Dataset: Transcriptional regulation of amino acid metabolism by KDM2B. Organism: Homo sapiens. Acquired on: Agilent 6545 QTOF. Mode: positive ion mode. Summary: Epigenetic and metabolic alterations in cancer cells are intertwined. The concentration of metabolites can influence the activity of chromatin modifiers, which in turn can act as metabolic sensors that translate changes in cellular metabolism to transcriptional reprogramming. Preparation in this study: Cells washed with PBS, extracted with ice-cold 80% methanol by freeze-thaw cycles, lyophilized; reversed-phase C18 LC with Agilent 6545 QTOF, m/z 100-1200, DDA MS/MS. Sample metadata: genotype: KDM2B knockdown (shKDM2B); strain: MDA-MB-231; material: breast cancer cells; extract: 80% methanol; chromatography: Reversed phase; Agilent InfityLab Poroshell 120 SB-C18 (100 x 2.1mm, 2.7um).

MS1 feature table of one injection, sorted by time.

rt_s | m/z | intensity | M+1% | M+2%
135 | 109.0648 | 2.5e5 | - | -
135 | 221.0914 | 1.7e5 | - | -
136 | 133.0791 | 9.9e5 | - | -
136 | 305.0975 | 5.3e5 | 14 | -
136 | 282.0054 | 4.8e5 | 9 | 36
136 | 132.1017 | 4.1e5 | - | -
136 | 313.0237 | 4.0e5 | 13 | -
136 | 241.1541 | 2.6e5 | - | -
136 | 586.1533 | 2.4e5 | - | -
136 | 208.0630 | 2.3e5 | - | -
136 | 326.1224 | 1.6e5 | - | -
137 | 477.1461 | 6.8e5 | 22 | -
137 | 318.0540 | 6.7e5 | - | -
137 | 262.0374 | 3.7e5 | 8 | -
137 | 366.1149 | 1.9e5 | - | -
138 | 383.1122 | 1.1e6 | 19 | -
138 | 189.1228 | 4.3e5 | - | -
138 | 247.1281 | 9.5e5 | 8 | -
138 | 407.1095 | 3.2e5 | 12 | 13
138 | 139.0863 | 1.8e5 | - | -
138 | 341.1299 | 1.7e5 | - | -
139 | 260.1599 | 5.5e5 | 13 | -
139 | 253.0848 | 2.8e5 | - | -
140 | 775.2093 | 6.9e5 | 36 | 13
140 | 352.1161 | 3.3e5 | 12 | 6
140 | 149.0119 | 2.0e5 | - | -
140 | 360.0822 | 3.7e5 | - | -
140 | 246.1444 | 2.7e5 | - | -
140 | 379.1036 | 1.7e5 | 48 | -
140 | 405.1424 | 1.7e5 | 20 | -
142 | 90.0552 | 1.2e6 | - | -
142 | 177.1230 | 5.8e5 | - | -
143 | 156.1379 | 1.5e6 | - | -
143 | 154.0472 | 6.6e5 | - | -
143 | 233.1490 | 2.7e5 | - | -
143 | 259.0915 | 2.6e5 | - | -
143 | 158.0808 | 2.0e5 | - | -
145 | 515.1098 | 2.9e5 | 19 | 10
145 | 136.9528 | 2.8e5 | - | -
146 | 233.1127 | 4.5e5 | - | -
